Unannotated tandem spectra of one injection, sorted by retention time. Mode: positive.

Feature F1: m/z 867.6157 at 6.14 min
410.1250:33 411.1307:5 412.1220:15 442.0695:26 443.0724:6 444.0678:36 445.0720:7 446.1020:100 447.1056:17 448.1000:64 449.1018:10 450.0977:11

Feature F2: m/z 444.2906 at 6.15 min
410.1263:27 411.1292:4 412.1200:9 442.0699:100

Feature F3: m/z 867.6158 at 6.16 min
410.1258:22 411.1289:4 412.1222:13 442.0695:65 443.0728:17 444.0683:100 445.0715:25 446.0669:42 446.1003:65 447.0686:7 447.1040:9 448.0989:58 449.1018:9 450.0963:11

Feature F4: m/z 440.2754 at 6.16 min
105.0686:62 121.1013:32 137.0185:34 165.0669:32 191.0388:31 196.0016:35 216.1207:32 238.1274:32 247.0993:48 273.0441:34 273.2414:32 299.1367:33 359.7000:41 408.1052:64 423.0882:100 424.0875:85 425.0902:38 438.0901:32

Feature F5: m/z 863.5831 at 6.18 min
410.1252:3 442.0709:100 443.0736:20 444.0685:96 445.0710:16 446.0656:23 447.0681:4 448.0958:5

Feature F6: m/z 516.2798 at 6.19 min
441.0553:7 442.0688:82 443.0831:7 444.0691:5 446.0894:6 447.0734:6 448.1021:5 457.0545:6 458.0283:6 478.0476:76 479.0499:16 480.0412:100 481.0458:23 482.0426:40 483.0451:8 484.0371:11 514.0226:59 514.1718:7

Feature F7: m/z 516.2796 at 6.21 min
160.0709:6 236.0152:5 406.0679:4 439.0594:6 440.0575:6 441.0552:5 442.0706:40 446.0621:7 447.0720:7 478.0475:75 479.0533:16 480.0430:100 481.0473:27 482.0404:42 483.0467:5 484.0424:6 485.0456:5 514.0264:44

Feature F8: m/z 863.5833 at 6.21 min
410.1263:4 442.0712:91 443.0727:18 444.0685:100 445.0716:17 446.0659:20 447.0705:7 448.0982:7

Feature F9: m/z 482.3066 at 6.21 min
139.0863:5 191.0004:4 200.0403:5 202.9398:4 251.9965:4 274.1105:4 386.0692:4 408.0897:7 442.0550:9 443.0746:5 444.0689:11 446.1021:6 448.0968:12 459.0344:5 479.0140:17 479.0957:6 480.0088:100 480.0435:68

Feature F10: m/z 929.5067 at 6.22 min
442.0667:3 474.0166:59 475.0196:15 476.0135:100 477.0164:19 478.0120:43 479.0137:8 480.0421:9

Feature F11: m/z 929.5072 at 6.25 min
406.0934:5 408.0835:3 442.0698:14 444.0687:8 446.0865:4 474.0165:75 475.0185:21 476.0137:100 477.0159:20 478.0138:37 478.0458:57 479.0164:8 479.0489:13 480.0443:46 481.0462:10 482.0433:15

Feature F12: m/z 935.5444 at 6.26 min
406.0923:8 442.0698:13 444.0705:17 446.0798:9 448.0955:10 474.0160:27 476.0113:57 477.0175:11 478.0445:71 479.0135:15 479.0473:18 480.0459:100 481.0472:29 482.0449:62 483.0468:13 484.0674:17 514.0228:8 516.0192:8

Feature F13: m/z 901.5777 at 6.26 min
410.1217:22 412.1349:16 442.0712:40 444.0700:67 446.0988:34 448.1074:37 450.1115:27 474.0166:39 476.0125:66 477.0156:15 478.0129:47 478.0448:66 479.0488:18 480.0459:100 481.0499:18 482.0458:50 484.0406:21 484.0772:22

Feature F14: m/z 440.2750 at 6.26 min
149.0134:84 157.0543:100 162.1443:54 231.0923:54 238.0569:56 256.2436:56 293.0255:59 326.0389:60 336.9137:59 358.1659:60 373.6714:54 412.0975:63 419.1150:63 422.1269:56 426.0972:62 428.7546:70 438.0498:76 438.2831:70

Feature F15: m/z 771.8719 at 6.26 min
317.2086:100 318.2093:48 322.2024:30 340.1977:28 347.2620:30 365.0065:30 406.0916:41 421.8690:30 431.0526:33 442.0531:36 442.0872:40 444.0829:36 474.0148:56 476.0096:70 478.0087:68 480.0488:59 511.1662:31 708.1326:27

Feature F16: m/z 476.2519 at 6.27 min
406.0937:8 407.1035:3 408.0922:5 442.0689:15 443.0735:4 444.0810:18 474.0177:100 474.0879:3

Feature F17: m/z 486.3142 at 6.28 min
137.0186:9 177.1089:8 270.0016:10 302.6851:10 371.0797:7 373.1524:7 410.1315:10 441.0577:10 445.0955:8 446.0822:50 447.0885:15 448.0858:61 449.0806:17 450.0946:36 450.4846:8 457.9852:16 483.0450:31 484.0730:100

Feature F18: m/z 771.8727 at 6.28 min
313.3319:25 317.2094:100 318.2095:36 343.2175:36 358.0154:21 386.0675:21 402.1252:24 420.0851:23 447.1040:25 472.0424:25 474.0211:38 476.0114:51 478.0450:32 480.0536:29 525.1661:21 547.6863:25 563.7038:29 573.3012:24

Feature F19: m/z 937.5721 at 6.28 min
442.0638:17 444.0798:71 445.0838:22 446.0875:42 447.0917:19 448.0883:25 474.0164:21 476.0096:38 478.0112:41 478.0465:64 479.0510:21 480.0511:100 481.0529:20 482.0543:77 484.0739:36 511.9828:17 516.0253:27 518.0229:20

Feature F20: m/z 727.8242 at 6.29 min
135.1108:54 182.1034:46 204.0354:49 277.1745:48 305.1716:100 307.1480:47 309.1406:57 360.1117:52 379.1958:54 465.1637:52 604.5203:67 618.5632:55 631.9818:47 641.3400:51 644.3619:66 644.5892:48 685.1624:51 725.1348:57

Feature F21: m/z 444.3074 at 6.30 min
366.1117:6 410.1253:35 411.1279:16 412.1244:13 425.0902:9 426.0983:6 441.7888:7 442.0685:100

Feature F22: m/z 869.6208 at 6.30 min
410.1245:3 444.0860:71 445.0897:23 446.0846:100 447.0873:17 448.0852:37 449.0854:9 450.0916:4

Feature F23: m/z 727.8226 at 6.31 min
138.0921:46 175.0574:43 200.0364:51 245.1395:53 263.1568:43 266.0536:40 292.1100:40 301.1379:70 305.8504:55 314.7282:42 331.1680:46 410.0604:42 444.0906:100 446.0912:47 448.0699:47 539.3089:59 724.2886:47 724.5330:70

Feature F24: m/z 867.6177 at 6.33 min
444.0875:99 445.0891:18 446.0853:100 447.0874:20 448.0821:28 449.0872:4 450.0853:3

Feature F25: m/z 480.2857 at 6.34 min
442.0714:97 443.0744:27 444.0688:100 445.0712:22 446.0664:31 447.0674:4 478.0482:44

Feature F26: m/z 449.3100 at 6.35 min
190.0116:3 191.0004:4 193.0489:3 196.0517:4 232.0271:4 360.9714:3 365.1394:3 410.1258:8 411.1310:5 412.1347:14 413.1411:4 414.1289:4 420.0059:16 436.0561:3 445.6996:3 446.0834:77 447.0876:100

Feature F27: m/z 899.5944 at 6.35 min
440.0548:4 442.0705:50 443.0736:11 444.0831:100 445.0876:25 446.0838:84 447.0860:17 448.0833:15 449.0831:3 478.0471:67 479.0511:17 480.0455:76 481.0482:11 482.0427:23 483.0448:4

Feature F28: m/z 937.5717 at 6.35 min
442.0707:50 443.0722:12 444.0681:60 445.0706:10 446.0669:20 447.0655:7 478.0479:52 479.0489:17 480.0449:100 481.0464:19 482.0422:45 483.0446:9 484.0400:10

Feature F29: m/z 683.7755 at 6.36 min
97.9924:72 237.0233:65 248.0417:68 249.0831:65 251.1096:77 257.1448:74 286.0610:69 302.2004:73 422.0651:100 424.1207:64 425.9492:69 440.0646:79 442.0677:86 544.1434:69 650.6245:83 664.9027:70 666.2631:70 676.8696:73

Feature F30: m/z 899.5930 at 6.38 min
410.1233:10 412.1338:17 440.0538:7 442.0694:88 443.0724:14 444.0816:95 445.0817:20 446.0840:80 447.0866:18 448.1090:21 450.1117:12 474.0154:9 476.0118:13 478.0469:100 479.0505:20 480.0442:79 481.0501:16 482.0419:19

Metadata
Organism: Cyanobacteria
Acquired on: maXis
Preparation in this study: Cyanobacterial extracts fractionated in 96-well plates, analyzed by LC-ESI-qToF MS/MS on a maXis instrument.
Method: LC-ESI-qToF MS/MS, maXis
Title: Cyanobacteria
Accession: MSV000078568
